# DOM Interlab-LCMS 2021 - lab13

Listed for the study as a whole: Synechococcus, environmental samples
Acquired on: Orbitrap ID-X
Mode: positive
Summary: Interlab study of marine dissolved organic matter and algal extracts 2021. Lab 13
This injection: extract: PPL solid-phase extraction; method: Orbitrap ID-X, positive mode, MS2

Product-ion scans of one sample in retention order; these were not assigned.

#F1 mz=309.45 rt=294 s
84.13   33; 116.19   3; 120.20   100; 121.20   3; 131.18   5;
144.21   14; 149.21   3; 166.25   68; 167.26   3; 186.28   8;
232.33   3; 246.36   6; 277.39   4; 292.41   9; 309.45   16;
309.49   5

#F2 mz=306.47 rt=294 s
96.18   9; 205.29   3; 214.30   3; 228.36   7; 246.36   4;
256.39   10; 260.42   5; 262.48   9; 274.38   5; 274.42   18;
275.41   9; 288.44   14; 289.44   10; 306.44   17; 306.47   100;
306.51   58

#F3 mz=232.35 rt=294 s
55.11   13; 85.11   100; 99.14   57; 109.17   11; 115.15   41;
127.20   14; 137.20   52; 151.23   13; 155.22   55; 158.27   26;
165.22   31; 183.25   68; 201.28   45; 215.30   26; 232.33   10;
232.36   21; 232.38   17; 232.40   90

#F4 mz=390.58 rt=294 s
86.18   2; 140.21   2; 149.17   14; 173.54   2; 309.40   2;
319.43   2; 323.40   2; 327.43   2; 337.46   3; 355.45   4;
355.49   3; 358.49   2; 372.55   3; 373.51   2; 373.55   1;
390.55   7; 390.58   100; 390.61   19

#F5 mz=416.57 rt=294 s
195.31   29; 239.39   28; 275.36   28; 321.42   34; 335.41   14;
335.44   41; 349.44   27; 353.47   39; 363.47   48; 363.50   33;
367.47   36; 381.50   100; 381.53   44; 398.59   30; 399.52   49;
416.59   30; 416.62   75; 416.66   20

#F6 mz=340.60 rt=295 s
69.14   4; 96.18   15; 97.18   7; 113.22   9; 114.20   19;
114.22   3; 115.21   9; 209.37   22; 210.38   38; 226.42   4;
227.40   10; 227.42   6; 228.41   17; 271.47   7; 323.57   100;
324.58   8

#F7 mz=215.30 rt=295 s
55.07   26; 81.15   22; 85.11   91; 85.15   21; 91.14   19;
93.16   27; 95.14   34; 95.18   21; 99.14   32; 109.17   38;
115.15   33; 127.20   19; 137.20   100; 137.23   19; 155.22   68;
165.22   37; 183.25   17; 215.34   17

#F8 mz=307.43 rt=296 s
69.10   1; 136.21   3; 173.54   3; 229.36   5; 231.34   4;
231.38   4; 247.35   7; 247.39   7; 257.35   3; 263.48   3;
275.38   8; 275.41   21; 289.41   5; 289.44   21; 307.33   1;
307.44   24; 307.47   100; 307.51   16

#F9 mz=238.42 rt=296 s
120.20   5; 121.20   10; 136.25   3; 146.86   1; 178.23   1;
178.26   6; 180.24   12; 181.28   6; 194.27   3; 197.31   5;
206.29   4; 206.32   5; 220.31   3; 220.35   3; 238.34   14;
238.38   18; 238.42   100; 238.45   9

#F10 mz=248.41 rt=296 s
59.11   77; 67.12   23; 81.15   22; 107.19   16; 109.21   46;
153.19   12; 163.24   15; 173.54   23; 177.28   65; 191.27   17;
191.30   21; 191.31   64; 206.32   15; 219.33   100; 219.37   19;
220.31   16; 234.34   16

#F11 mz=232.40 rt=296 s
85.11   31; 95.18   9; 99.14   21; 115.15   11; 123.20   8;
137.20   20; 140.25   11; 155.22   30; 158.27   11; 165.22   17;
172.30   28; 183.25   33; 201.27   13; 215.30   12; 232.33   13;
232.36   27; 232.38   18; 232.40   100

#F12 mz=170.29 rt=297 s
57.13   4; 69.14   3; 84.16   31; 110.17   2; 112.19   100;
115.09   3; 170.25   4; 170.27   7; 170.29   19

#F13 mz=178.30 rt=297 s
91.14   3; 123.19   11; 132.18   3; 136.21   12; 137.23   3;
146.20   2; 148.22   4; 149.23   3; 150.24   4; 155.22   4;
160.23   5; 162.25   5; 163.26   8; 173.55   3; 178.23   6;
178.26   22; 178.30   100; 178.34   14

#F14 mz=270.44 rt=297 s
151.22   10; 193.28   12; 196.33   12; 210.32   10; 210.36   12;
211.31   10; 238.34   14; 252.37   11; 252.41   10; 252.45   16;
253.36   15; 270.40   25; 270.42   32; 270.44   88; 270.45   21;
270.47   100

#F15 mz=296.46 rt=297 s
87.13   39; 89.15   46; 103.14   100; 103.18   8; 131.20   27;
133.22   19; 147.21   11; 175.27   16; 177.29   15; 191.28   11;
251.40   15; 264.38   29; 279.42   36; 296.44   28; 296.46   17;
296.48   100; 296.52   30

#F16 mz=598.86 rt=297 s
83.13   5; 86.18   8; 110.17   6; 111.15   7; 128.20   21;
130.22   16; 170.25   100; 171.25   7; 173.54   30; 176.27   5;
184.28   12; 202.31   12; 237.36   5; 243.41   21; 503.58   5;
581.79   6; 582.77   6; 598.82   16

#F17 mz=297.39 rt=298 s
69.10   7; 87.13   26; 89.15   28; 103.14   57; 104.15   25;
131.20   14; 205.31   14; 220.31   13; 238.34   13; 252.37   13;
252.40   18; 265.39   44; 279.41   23; 280.40   16; 280.43   26;
297.44   56; 297.48   100; 297.52   28

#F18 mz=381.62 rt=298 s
95.18   6; 105.17   23; 109.21   6; 118.17   4; 119.20   14;
164.23   9; 196.29   11; 201.36   4; 229.39   13; 246.43   19;
349.49   6; 363.52   4; 364.50   5; 381.54   22; 381.58   11;
381.62   100

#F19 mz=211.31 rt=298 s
55.07   10; 79.13   14; 81.15   16; 109.17   73; 111.15   25;
112.19   52; 123.20   28; 133.20   17; 147.23   11; 151.19   5;
151.23   100; 153.21   68; 165.25   38; 169.25   30; 170.29   29;
193.28   18; 211.31   21; 211.39   15

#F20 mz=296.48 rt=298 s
87.13   21; 89.15   22; 103.14   52; 131.20   14; 133.22   10;
175.27   9; 176.28   9; 177.29   7; 197.24   6; 204.30   13;
232.33   8; 236.36   11; 251.40   10; 264.39   46; 279.42   19;
296.44   45; 296.48   100; 296.52   26

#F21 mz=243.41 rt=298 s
70.13   59; 86.18   30; 130.21   100; 243.41   16

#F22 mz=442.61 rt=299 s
111.15   33; 129.18   26; 269.48   27; 331.41   22; 331.45   26;
345.48   30; 349.44   35; 363.47   49; 377.46   30; 377.50   28;
381.50   36; 391.49   36; 391.53   74; 395.49   27; 409.52   100;
409.55   93; 427.55   52; 427.58   51

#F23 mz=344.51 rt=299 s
99.14   10; 177.27   10; 193.28   10; 221.30   12; 235.33   11;
249.32   11; 281.38   12; 291.41   17; 298.46   10; 309.40   18;
309.44   22; 327.43   19; 344.49   18; 344.53   100; 344.55   43;
344.56   24

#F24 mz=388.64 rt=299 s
87.13   4; 89.15   100; 90.15   3; 133.22   76; 134.22   4;
177.29   22; 221.36   4; 283.46   5; 327.53   5; 371.60   64;
372.60   11; 388.64   2

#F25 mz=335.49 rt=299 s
202.31   2; 229.32   18; 230.33   10; 243.35   4; 271.38   5;
275.41   3; 303.40   2; 303.43   100; 304.42   2; 304.44   13;
317.46   3; 318.45   2; 335.46   6; 335.49   60; 335.53   13

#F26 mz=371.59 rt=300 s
87.13   4; 89.15   100; 101.16   5; 111.15   6; 129.18   6;
130.22   10; 133.22   59; 177.29   17; 291.41   4; 294.39   5;
319.43   6; 337.46   9; 354.47   7; 355.49   5; 371.55   7;
371.60   15

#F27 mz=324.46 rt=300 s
124.20   20; 138.19   35; 152.26   25; 182.21   10; 190.27   45;
208.30   100; 248.34   20; 265.38   24; 275.38   57; 275.41   55;
280.40   23; 293.40   60; 293.44   34; 307.43   30; 307.47   23;
308.42   36; 308.46   22

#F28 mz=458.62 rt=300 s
173.54   36; 359.47   27; 363.47   35; 373.46   18; 377.50   43;
387.53   26; 391.49   37; 395.53   35; 405.52   60; 405.56   39;
409.52   29; 423.55   100; 423.58   53; 441.58   53; 441.61   31;
458.62   27; 458.65   67; 458.68   35

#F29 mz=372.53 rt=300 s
70.13   28; 89.15   78; 122.14   14; 130.22   56; 133.22   40;
136.17   21; 142.23   51; 183.33   26; 281.39   95; 291.41   30;
295.42   64; 319.43   33; 337.46   57; 341.47   76; 355.50   100;
372.53   24; 372.55   43; 372.59   69

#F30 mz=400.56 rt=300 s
173.54   17; 259.35   17; 287.38   20; 301.41   17; 305.40   16;
319.43   34; 337.46   30; 347.46   39; 347.49   22; 355.55   30;
365.45   15; 365.49   59; 365.52   45; 382.53   20; 383.51   36;
400.55   23; 400.62   100

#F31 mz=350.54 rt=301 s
146.20   3; 173.55   4; 180.28   3; 263.39   4; 277.39   4;
291.42   6; 301.42   3; 319.44   12; 332.44   3; 332.48   3;
332.51   5; 333.47   10; 350.47   5; 350.51   21; 350.54   100;
350.58   26

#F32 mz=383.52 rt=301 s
139.18   12; 215.32   13; 278.38   13; 303.42   12; 306.40   13;
331.45   17; 349.47   24; 351.47   27; 351.50   12; 352.45   16;
365.50   14; 366.48   27; 366.52   20; 367.50   25; 383.53   32;
383.56   100; 383.60   43; 383.71   14

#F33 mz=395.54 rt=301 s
173.54   15; 345.45   9; 360.50   7; 361.49   8; 363.48   21;
363.52   12; 364.50   7; 377.51   14; 377.54   12; 378.49   14;
378.53   18; 379.52   14; 395.54   49; 395.57   100; 395.61   44;
395.65   27

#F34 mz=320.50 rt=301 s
59.12   12; 88.16   3; 169.22   2; 203.14   6; 243.35   3;
257.44   3; 261.38   4; 275.41   3; 279.41   3; 289.40   8;
302.44   3; 302.47   3; 303.43   10; 320.43   4; 320.45   2;
320.47   24; 320.50   100; 320.54   47

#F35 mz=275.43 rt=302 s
69.14   6; 84.13   29; 86.18   100; 130.18   10; 146.26   71;
184.32   7; 198.31   6; 212.34   6; 258.39   12; 275.43   13

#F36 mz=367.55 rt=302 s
204.38   4; 233.36   18; 260.46   4; 307.43   3; 318.41   2;
322.45   3; 327.40   3; 335.46   5; 335.49   4; 349.49   5;
350.47   5; 350.51   3; 350.58   16; 351.49   3; 367.51   12;
367.55   100; 367.59   5

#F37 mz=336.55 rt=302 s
173.55   3; 245.33   4; 276.40   3; 277.39   5; 287.39   7;
304.42   3; 305.42   10; 305.45   16; 318.52   6; 319.45   17;
319.48   4; 336.44   3; 336.48   13; 336.51   19; 336.55   100;
336.59   3

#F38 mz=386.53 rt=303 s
103.14   19; 195.32   28; 245.32   25; 273.38   29; 291.37   38;
305.40   35; 319.40   25; 323.43   40; 333.43   39; 333.46   51;
351.46   75; 351.49   71; 368.50   27; 369.48   68; 369.52   31;
386.53   29; 386.56   26; 386.58   100

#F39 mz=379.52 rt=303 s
105.14   5; 130.19   8; 232.31   73; 250.33   94; 303.43   27;
319.45   10; 335.49   21; 347.47   19; 347.50   9; 348.45   7;
361.50   16; 361.53   9; 362.48   15; 362.52   13; 379.53   60;
379.56   100; 379.60   44

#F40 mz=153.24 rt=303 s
55.07   17; 55.11   9; 67.12   25; 71.12   9; 79.13   37;
83.13   8; 83.17   16; 91.14   18; 93.16   96; 95.14   52;
107.19   65; 109.17   7; 111.19   23; 117.19   8; 125.18   9;
135.21   100; 153.24   69

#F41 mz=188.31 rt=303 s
55.07   3; 55.11   3; 79.13   8; 83.13   3; 83.17   8;
91.14   2; 93.16   33; 95.14   13; 107.19   23; 111.19   12;
117.19   3; 125.22   3; 128.21   2; 135.21   56; 153.24   100;
171.27   41; 188.31   2

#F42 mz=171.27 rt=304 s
55.07   12; 55.11   15; 67.12   13; 71.12   8; 79.13   26;
83.13   8; 83.17   28; 91.14   11; 93.16   86; 95.14   41;
107.19   59; 111.19   32; 117.19   10; 125.22   7; 135.21   100;
153.24   85; 171.27   5

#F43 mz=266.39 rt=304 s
101.16   2; 105.17   1; 129.18   2; 139.18   1; 188.29   2;
195.28   54; 206.29   2; 206.32   3; 216.32   2; 234.31   3;
234.34   4; 248.34   1; 248.37   25; 266.37   5; 266.39   100;
266.44   8; 266.48   5

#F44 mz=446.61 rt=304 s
333.43   28; 347.46   34; 351.46   34; 361.45   24; 365.48   43;
375.52   24; 379.48   30; 383.51   44; 393.51   54; 393.54   34;
397.51   24; 411.50   18; 411.54   100; 411.57   34; 429.56   39;
446.60   27; 446.63   89; 446.66   89

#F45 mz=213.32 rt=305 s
71.12   27; 81.11   3; 91.14   60; 93.16   11; 95.14   38;
97.16   6; 99.14   100; 105.17   5; 107.19   8; 117.19   5;
131.22   21; 135.21   24; 149.24   28; 159.24   7; 177.27   56;
195.30   30; 213.32   8

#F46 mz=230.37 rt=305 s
91.14   55; 95.14   54; 99.14   100; 106.89   6; 128.13   9;
131.22   24; 135.21   25; 149.24   47; 156.22   20; 170.25   22;
177.27   90; 195.29   97; 198.29   45; 213.32   85; 230.35   72;
230.38   72; 230.40   25; 230.46   20

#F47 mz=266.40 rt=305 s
97.17   4; 101.16   5; 139.18   4; 174.28   4; 195.28   60;
206.29   4; 206.32   4; 220.28   3; 234.31   6; 234.34   11;
248.34   3; 248.37   25; 248.41   3; 266.37   11; 266.39   100;
266.42   3; 266.44   20; 266.48   12

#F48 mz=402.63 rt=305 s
87.13   27; 89.15   67; 103.14   100; 131.20   13; 133.22   49;
147.21   12; 173.54   7; 175.27   8; 177.29   18; 235.35   7;
349.47   9; 353.44   3; 367.47   9; 367.50   16; 385.59   49;
386.59   9; 402.59   20; 402.63   20

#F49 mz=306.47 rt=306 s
59.11   10; 102.16   25; 120.20   100; 150.23   52; 162.24   46;
217.31   7; 232.33   5; 249.37   8; 250.36   4; 264.38   5;
277.39   12; 277.43   17; 278.38   4; 291.42   6; 291.46   5;
292.41   6

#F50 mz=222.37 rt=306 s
59.11   6; 93.15   4; 106.17   5; 112.08   3; 120.20   5;
135.18   4; 162.25   4; 162.29   37; 176.32   14; 190.27   5;
190.31   34; 204.30   5; 204.34   59; 208.30   7; 222.30   6;
222.33   24; 222.37   100; 222.41   10

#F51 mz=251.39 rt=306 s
59.11   5; 120.20   100; 121.18   5; 131.18   2; 163.24   5;
180.28   89; 191.31   8; 219.33   6; 251.39   15; 251.42   5

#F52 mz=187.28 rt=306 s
55.07   4; 67.12   8; 79.13   6; 81.15   31; 85.15   24;
86.18   7; 88.11   12; 95.14   40; 109.17   35; 111.15   5;
127.20   100; 137.20   9; 155.22   15; 169.25   7; 172.27   17;
173.54   6; 187.30   5; 187.31   30

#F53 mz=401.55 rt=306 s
87.13   34; 89.15   62; 103.14   100; 133.22   49; 261.37   18;
307.39   20; 321.42   24; 335.41   11; 339.44   25; 349.47   33;
367.47   39; 367.50   47; 385.49   25; 385.53   23; 385.59   77;
401.53   19; 401.57   31; 401.61   18

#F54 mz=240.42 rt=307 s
59.11   100; 89.15   3; 103.18   88; 133.22   2; 147.25   14;
208.27   2; 223.38   13; 240.43   3

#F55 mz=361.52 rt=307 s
81.11   6; 116.19   16; 126.18   20; 129.15   14; 138.19   100;
144.21   28; 168.23   23; 176.27   27; 186.26   14; 281.38   9;
309.40   10; 327.43   19; 329.44   10; 343.51   9; 361.50   54;
361.54   98; 361.58   42; 361.60   27

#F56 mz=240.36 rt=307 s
59.11   100; 89.15   3; 103.18   90; 133.22   2; 139.18   5;
147.25   15; 167.20   3; 173.54   2; 208.27   3; 223.38   15;
240.32   2; 240.36   4; 240.40   3; 240.43   5

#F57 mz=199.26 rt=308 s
55.11   12; 74.17   36; 79.13   10; 93.16   14; 95.14   28;
100.17   11; 111.15   42; 111.19   12; 121.18   9; 135.21   11;
139.18   100; 139.21   23; 167.20   42; 167.24   14; 168.30   12;
173.54   16; 181.27   12; 199.38   24

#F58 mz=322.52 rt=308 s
94.16   5; 154.20   2; 228.29   6; 272.43   4; 273.39   5;
274.34   2; 281.43   10; 290.46   8; 291.39   7; 291.42   13;
304.49   4; 305.42   10; 305.45   7; 306.40   11; 322.45   9;
322.48   16; 322.52   100; 322.56   14

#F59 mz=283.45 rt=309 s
81.15   4; 95.18   5; 108.19   7; 150.24   6; 166.29   8;
168.27   4; 178.26   6; 182.30   9; 196.29   4; 210.32   29;
224.31   4; 242.38   6; 251.39   8; 283.45   100; 283.48   11;
283.54   4

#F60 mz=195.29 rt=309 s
81.15   16; 85.11   9; 93.16   13; 95.14   15; 95.18   24;
109.17   17; 109.21   13; 119.20   20; 122.20   21; 123.20   45;
133.23   16; 137.20   25; 137.23   29; 138.17   13; 151.23   15;
165.30   100; 173.54   16; 179.28   31
